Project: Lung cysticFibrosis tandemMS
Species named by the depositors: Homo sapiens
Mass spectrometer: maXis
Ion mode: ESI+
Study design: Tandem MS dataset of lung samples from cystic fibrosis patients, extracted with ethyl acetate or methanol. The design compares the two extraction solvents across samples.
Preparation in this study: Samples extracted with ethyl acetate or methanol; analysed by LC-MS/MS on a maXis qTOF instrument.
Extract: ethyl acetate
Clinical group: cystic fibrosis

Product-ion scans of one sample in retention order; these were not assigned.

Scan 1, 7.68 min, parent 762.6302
101.8889; 6
118.0077; 5
125.0013; 15
165.9861; 6
169.1071; 5
183.8218; 5
184.0729; 100
185.0732; 9
186.0756; 11
318.1538; 5
326.8929; 4
347.9400; 5
374.2941; 5
441.2983; 5
478.3246; 5
496.7207; 5
504.0727; 5
520.9211; 7
532.1144; 5
553.4999; 5
558.8627; 6
572.4091; 7
605.5518; 5
663.6171; 4
667.4870; 5
758.5657; 5
759.4464; 5
760.5831; 30

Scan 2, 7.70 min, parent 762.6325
124.0215; 6
124.9995; 7
168.0946; 6
170.7956; 6
184.0487; 7
184.0731; 100
185.0728; 11
186.0811; 8
194.1510; 5
291.1345; 6
321.0740; 6
324.9248; 5
397.8238; 6
404.2861; 5
405.2387; 5
412.9767; 5
466.8252; 5
560.8824; 5
579.5235; 5
678.2834; 7
693.1622; 8
732.1469; 6
736.3518; 5
749.5289; 5
757.5022; 6
758.5720; 5
760.5780; 11
760.6254; 12

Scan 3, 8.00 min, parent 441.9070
145.0985; 7
157.0888; 6
158.9569; 8
162.8153; 8
170.1241; 8
171.8084; 10
179.1202; 9
191.9285; 7
215.0458; 7
217.1046; 7
225.0915; 6
233.2500; 8
237.0757; 6
282.2857; 9
301.2528; 100
301.3690; 8
301.7526; 36
302.2576; 9
304.1800; 6
304.2622; 6
305.2521; 9
310.7557; 7
335.1925; 8
356.1857; 7
373.2143; 12
384.2317; 7
425.1780; 9
439.2527; 14

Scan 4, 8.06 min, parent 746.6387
141.1144; 5
141.1783; 7
151.1514; 7
184.0717; 100
184.8886; 7
185.0767; 17
219.1759; 7
275.9696; 7
277.9263; 6
281.8604; 7
353.2591; 6
362.2373; 7
391.2043; 8
469.2563; 5
469.3295; 6
493.2367; 6
519.6725; 6
526.7762; 7
533.2664; 6
564.9078; 7
604.9637; 6
632.7417; 7
644.6779; 7
730.0908; 8
742.4962; 5
742.5558; 7
744.5505; 6
744.6138; 8

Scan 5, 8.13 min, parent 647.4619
149.8383; 3
153.0184; 3
165.0298; 4
194.1256; 3
206.1164; 3
263.1336; 3
263.2111; 3
275.3352; 3
282.2779; 3
297.1835; 3
299.1933; 3
302.3053; 3
304.2568; 3
335.9722; 3
343.1933; 100
344.0759; 3
344.1988; 16
345.1954; 9
353.2701; 3
361.2022; 19
362.2093; 12
364.1593; 5
364.2839; 3
365.1751; 6
366.1609; 3
441.3158; 3
583.2495; 3
628.4149; 4

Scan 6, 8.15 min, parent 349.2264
111.0777; 48
133.1017; 49
149.0261; 40
163.1504; 58
181.1717; 38
195.1194; 38
211.1511; 46
219.1023; 57
250.0434; 52
260.2085; 61
270.2227; 45
287.2299; 43
288.2450; 49
289.2574; 41
305.2506; 55
306.2490; 100
316.2118; 37
347.1806; 35

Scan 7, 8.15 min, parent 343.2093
110.9729; 68
119.0820; 67
122.1035; 56
123.1190; 71
132.9984; 77
136.9228; 62
151.1465; 78
163.0711; 56
173.1277; 58
179.0384; 55
186.0428; 58
189.0333; 70
191.1519; 57
193.0849; 57
194.0454; 54
221.1538; 57
222.0689; 55
247.1388; 57
248.1594; 62
282.2012; 60
283.2804; 57
287.2335; 95
305.2455; 100
306.2497; 56
312.2725; 57
328.1779; 55
341.1568; 55
341.2652; 55

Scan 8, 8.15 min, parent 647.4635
112.9961; 2
183.0133; 2
193.0573; 2
255.1603; 2
303.1640; 2
318.2351; 3
327.2066; 3
339.2148; 2
343.1943; 100
344.0724; 2
344.1966; 22
345.1990; 6
361.2048; 26
362.2032; 8

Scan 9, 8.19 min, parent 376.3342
121.0986; 41
123.9592; 46
151.9914; 41
157.9000; 35
161.9784; 53
162.8785; 41
167.1412; 41
179.0170; 46
179.8244; 51
186.0508; 42
196.0151; 52
206.2021; 43
207.9915; 40
231.0429; 50
235.1769; 35
256.7475; 47
291.0524; 39
309.9842; 38
316.8168; 47
329.1443; 44
339.2585; 46
356.1477; 45
356.9178; 56
358.1534; 66
373.2126; 54
373.2818; 38
374.1010; 38
374.1510; 100

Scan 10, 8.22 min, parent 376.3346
132.0364; 55
141.9688; 57
200.0185; 51
205.0325; 56
205.1465; 62
232.1541; 50
240.9045; 55
265.2566; 91
278.0880; 68
301.8351; 70
326.1841; 59
330.1124; 52
330.7597; 70
332.1469; 100
334.1549; 57
335.1668; 51
337.2105; 56
338.2088; 70
338.7677; 72
339.3026; 79
342.9513; 61
359.2407; 54
361.2079; 49
372.8592; 54
374.0818; 49
374.1857; 60
374.2204; 51
374.2859; 62

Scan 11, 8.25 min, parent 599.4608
146.8578; 5
174.9596; 6
194.0979; 6
212.1582; 5
213.1998; 5
233.1555; 5
284.0388; 5
298.8940; 4
315.1512; 5
318.8776; 4
319.1934; 97
320.1976; 25
321.2273; 5
322.2651; 7
333.0467; 5
333.2319; 5
337.2037; 100
338.2084; 18
339.2153; 5
343.1945; 4
355.2118; 8
361.2192; 4
367.1381; 4
415.2430; 5
460.3262; 5
596.3721; 7
597.2016; 5
597.3101; 5

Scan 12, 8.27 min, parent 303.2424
95.0879; 35
133.0993; 27
137.1300; 31
147.1145; 38
149.1329; 37
153.0887; 29
157.9700; 33
164.1531; 30
175.1439; 30
177.1586; 28
191.1821; 40
205.1950; 28
220.0013; 29
221.1549; 29
235.1862; 35
259.2016; 28
261.1173; 31
269.2358; 35
269.2881; 32
284.2904; 33
287.1624; 30
287.2318; 54
293.2015; 31
295.0337; 34
299.1796; 34
301.0925; 30
301.1277; 100
301.6935; 31

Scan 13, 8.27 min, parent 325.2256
122.1078; 57
134.1088; 88
135.0435; 53
142.0969; 66
147.1135; 76
149.1329; 71
159.1449; 100
162.1355; 95
166.1319; 55
171.1387; 78
176.0481; 72
183.9241; 68
196.1740; 46
207.1174; 53
209.1006; 50
245.2221; 54
257.0537; 72
263.2360; 58
264.2436; 53
282.2446; 59
301.7211; 57

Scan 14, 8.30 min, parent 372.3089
161.1338; 52
268.2946; 94
269.2913; 55
283.2481; 68
284.2267; 57
292.2943; 53
293.8934; 75
313.1237; 45
325.2102; 55
326.2836; 62
328.3147; 52
334.1772; 56
339.3758; 58
347.2273; 62
355.2605; 100
356.2754; 71
369.7119; 77
370.3127; 55
370.3625; 62

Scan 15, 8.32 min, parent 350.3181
120.9017; 78
123.1145; 83
128.1089; 98
134.8725; 73
138.0120; 68
152.8364; 95
157.0587; 78
223.1701; 76
225.0823; 73
239.0677; 61
249.1130; 83
250.1723; 76
275.0844; 100
281.8971; 61
289.1041; 68
291.1068; 71
333.1485; 75
343.9320; 73

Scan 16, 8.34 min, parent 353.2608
118.0898; 23
119.0886; 22
133.1040; 25
136.1162; 25
147.9619; 30
151.8617; 30
171.0218; 35
182.1317; 27
184.0700; 28
223.1198; 25
235.2413; 26
251.0954; 24
254.8577; 32
288.2222; 23
330.7384; 30
331.2560; 23
334.7812; 22
337.2209; 25
337.3305; 26
342.7748; 24
343.7922; 42
350.2983; 100
350.8814; 23
351.1759; 27
351.2206; 23
351.3058; 69

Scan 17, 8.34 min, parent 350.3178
105.0069; 61
110.9737; 67
123.1169; 81
149.0942; 66
153.9527; 97
185.0484; 72
185.1296; 88
185.1891; 66
203.1796; 63
219.0642; 66
225.0735; 63
229.1631; 100
249.1792; 66
251.0922; 72
262.9017; 72
266.8843; 79
279.0852; 72
280.7995; 61
292.2623; 85
301.2067; 66
303.2646; 58
311.8614; 66
313.9060; 73
323.1339; 88
331.2640; 88
334.1537; 67
348.3333; 76
348.6935; 61

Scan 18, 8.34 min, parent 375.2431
106.0042; 35
139.1739; 23
163.1556; 30
172.1162; 27
177.1084; 35
209.0030; 27
244.0585; 34
250.0593; 27
251.1963; 29
268.3017; 51
270.7267; 33
288.2661; 30
291.6844; 27
309.1970; 26
309.2635; 31
314.2551; 26
317.2742; 43
326.2887; 25
327.2777; 24
331.2639; 50
371.2057; 28
372.2898; 40
373.1478; 25
373.2948; 100

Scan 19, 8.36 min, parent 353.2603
108.0914; 44
113.0639; 42
119.0821; 31
165.0493; 32
181.1611; 36
199.0633; 37
221.2546; 32
237.0605; 33
241.1087; 50
260.0739; 34
262.1245; 31
278.1190; 40
278.2749; 47
295.2016; 34
313.2967; 33
317.1857; 34
331.2959; 41
335.1564; 29
343.1950; 30
350.1850; 44
350.3048; 53
351.2282; 100
351.2714; 46
351.3044; 44

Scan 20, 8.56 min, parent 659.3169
129.9870; 10
133.9799; 11
191.1656; 11
216.0796; 10
222.0126; 13
263.1596; 10
301.9804; 9
309.3332; 15
310.0404; 13
339.2870; 100
339.8762; 11
340.2893; 79
341.2892; 31
343.1872; 12
344.2901; 11
346.2309; 10
350.2590; 9
392.8744; 10
439.2314; 10
457.1178; 10
466.0596; 11
496.7822; 10
537.8289; 10
571.4853; 9
598.4195; 10
637.3239; 14
638.3188; 12
657.5110; 15

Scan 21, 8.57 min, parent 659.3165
140.1048; 3
147.1160; 3
256.2156; 3
278.2913; 3
311.9632; 3
316.1163; 3
339.2860; 100
340.2898; 28
341.2929; 12
342.1230; 3
343.0362; 3
344.1721; 3
345.2913; 3
345.7758; 3
346.2606; 3
357.1812; 4
375.2489; 3
388.8587; 3
393.0717; 3
413.8054; 3
451.3429; 3
535.2806; 3
582.2726; 4
638.2033; 3
639.3037; 4
645.5927; 3
655.4224; 3
655.9358; 4

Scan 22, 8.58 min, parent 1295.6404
336.2387; 2
351.2249; 4
364.1064; 2
480.3932; 3
627.7323; 2
637.3019; 3
638.3044; 3
659.2880; 100
660.2900; 41
660.7774; 2
661.2923; 5
663.9496; 2
885.8299; 2
977.4260; 4
977.9501; 2
978.4504; 2
987.5499; 3
988.5021; 3

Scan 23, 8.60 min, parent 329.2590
105.0680; 63
110.1049; 58
122.1057; 73
129.0542; 81
150.1405; 55
153.0924; 100
165.1667; 77
167.0693; 71
175.1519; 56
185.1295; 56
188.1136; 70
188.1573; 62
205.1295; 64
209.0863; 52
209.1553; 69
215.1711; 63
217.1936; 92
219.2113; 58
237.1828; 56
239.2401; 66
247.1732; 58
257.1846; 60
265.1094; 60
268.1859; 74
271.2447; 67
279.2047; 63
313.2506; 60
326.2814; 62

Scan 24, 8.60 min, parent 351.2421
95.0860; 46
119.0256; 39
123.1212; 34
137.1464; 33
159.1024; 32
189.0425; 47
196.9271; 38
227.0956; 39
250.8022; 42
273.1511; 40
275.2529; 35
289.1787; 29
293.8049; 32
299.2279; 26
300.2268; 29
314.6959; 43
331.7557; 29
333.2867; 26
336.7533; 33
348.2811; 45
349.1861; 100
349.2323; 31
349.2855; 32

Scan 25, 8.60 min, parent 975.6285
158.9744; 5
211.0442; 5
216.0563; 5
250.0717; 6
337.1148; 5
337.1587; 5
339.2221; 5
339.2883; 35
345.2026; 5
359.1881; 6
360.1738; 13
364.2242; 6
371.2362; 5
391.1559; 7
431.6923; 6
528.7233; 6
626.4022; 5
639.0883; 6
648.5583; 6
658.3630; 6
659.2866; 100
660.2942; 38
661.2948; 9
661.5168; 13
662.3067; 5
684.4675; 6
788.6144; 5
808.0862; 6

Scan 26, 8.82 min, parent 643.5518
98.0498; 5
101.8767; 5
140.0035; 5
147.0773; 6
223.2206; 6
226.0653; 5
285.0961; 6
300.0508; 6
300.2197; 5
300.8958; 5
301.2112; 100
302.2145; 40
309.1512; 5
327.1838; 6
342.2406; 6
347.1828; 5
365.3036; 86
366.3029; 14
367.3040; 7
387.2830; 13
388.2823; 7
413.2347; 5
419.6575; 6
625.4338; 10
625.4860; 5
640.4077; 6
641.3958; 8
641.5017; 8

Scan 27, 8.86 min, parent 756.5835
104.1098; 3
124.9974; 5
146.9818; 11
163.1074; 3
166.0629; 3
184.0727; 100
211.0385; 3
239.0864; 3
284.0929; 3
368.2068; 3
381.1960; 3
383.1951; 4
402.6593; 4
441.2221; 4
551.5010; 4
552.5033; 4
573.4928; 4
577.3890; 4
625.7207; 3
656.6295; 3
697.4950; 6
697.6684; 3
698.4834; 4
711.2123; 4
732.5502; 3
752.4834; 4
754.5400; 7
754.6516; 3

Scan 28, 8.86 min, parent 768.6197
120.9674; 7
123.1147; 7
125.0004; 8
146.9823; 14
149.1355; 8
157.0838; 8
184.0736; 100
209.1756; 7
211.1686; 10
222.1818; 8
228.2004; 10
337.2685; 8
340.2932; 7
361.2651; 8
382.0627; 7
387.2482; 10
407.2032; 8
431.2174; 7
449.2240; 7
493.3697; 9
563.5305; 10
599.4990; 11
709.5115; 11
710.5064; 12
762.1796; 7
764.6043; 16
766.5347; 8
766.5856; 8

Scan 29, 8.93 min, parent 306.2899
127.0506; 49
165.1616; 69
202.8729; 42
236.9867; 60
263.2080; 67
275.0433; 44
276.0357; 46
280.8626; 47
285.0269; 100
304.1555; 45

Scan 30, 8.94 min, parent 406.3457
152.0038; 31
166.0628; 24
178.1185; 30
184.0724; 47
196.0180; 28
202.0439; 29
205.1266; 27
207.1633; 37
210.0396; 26
220.0191; 23
236.1575; 24
249.1665; 23
250.1775; 54
251.1804; 30
260.2373; 24
262.2471; 26
274.0659; 31
281.0894; 24
286.7007; 27
302.6931; 29
313.2013; 24
341.2588; 26
353.4236; 28
360.3228; 100
377.4642; 35
387.7649; 25
400.3309; 31
404.3270; 28
